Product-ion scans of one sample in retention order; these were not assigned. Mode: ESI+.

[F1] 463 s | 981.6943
# high, > 20 %
787.6656 981.6923
# mid, 5–20 %
184.0732

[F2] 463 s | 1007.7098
# high, > 20 %
813.6806 1007.7064
# mid, 5–20 %
184.0734

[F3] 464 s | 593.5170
# high, > 20 %
575.5087
# mid, 5–20 %
195.0388 313.2645 313.2766 337.2662 337.2785 339.2907 576.4775 593.5093
# low, ≤ 5 %
535.3477

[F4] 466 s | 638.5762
# high, > 20 %
603.5242
# mid, 5–20 %
337.2731 338.2767 339.2849 340.2934 341.2964 621.5322

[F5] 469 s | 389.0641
# high, > 20 %
116.9688 195.0351 371.0560
# mid, 5–20 %
389.0658
# low, ≤ 5 %
134.9785

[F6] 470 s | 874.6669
# high, > 20 %
816.6924 874.6625
# mid, 5–20 %
184.0731 815.5870 815.6924

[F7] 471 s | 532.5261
# high, > 20 %
151.0968 532.5302
# mid, 5–20 %
89.0615 133.0872 333.3030
# low, ≤ 5 %
347.3211

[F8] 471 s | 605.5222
# high, > 20 %
217.0158 411.0490 605.5232
# mid, 5–20 %
59.0635 271.2098 279.1101 335.1763 411.0362 569.4622
# low, ≤ 5 %
223.0496

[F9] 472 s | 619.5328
# high, > 20 %
601.5131 619.5320
# mid, 5–20 %
601.4909 601.5372
# low, ≤ 5 %
59.0628 461.3894

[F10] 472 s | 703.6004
# high, > 20 %
59.0630 184.0688 184.0824 429.3717 450.9811
# mid, 5–20 %
60.0735 369.3489 626.9887
# low, ≤ 5 %
86.1085 342.0115 430.0888

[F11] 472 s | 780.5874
# high, > 20 %
361.2738 780.5833
# mid, 5–20 %
420.3249 639.5692
# low, ≤ 5 %
147.1232 484.2811 494.3640 762.5941

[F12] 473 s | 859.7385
# high, > 20 %
801.6807
# mid, 5–20 %
184.0736 859.7324

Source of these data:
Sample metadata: method: positive ion mode; run type: pooled QC
Data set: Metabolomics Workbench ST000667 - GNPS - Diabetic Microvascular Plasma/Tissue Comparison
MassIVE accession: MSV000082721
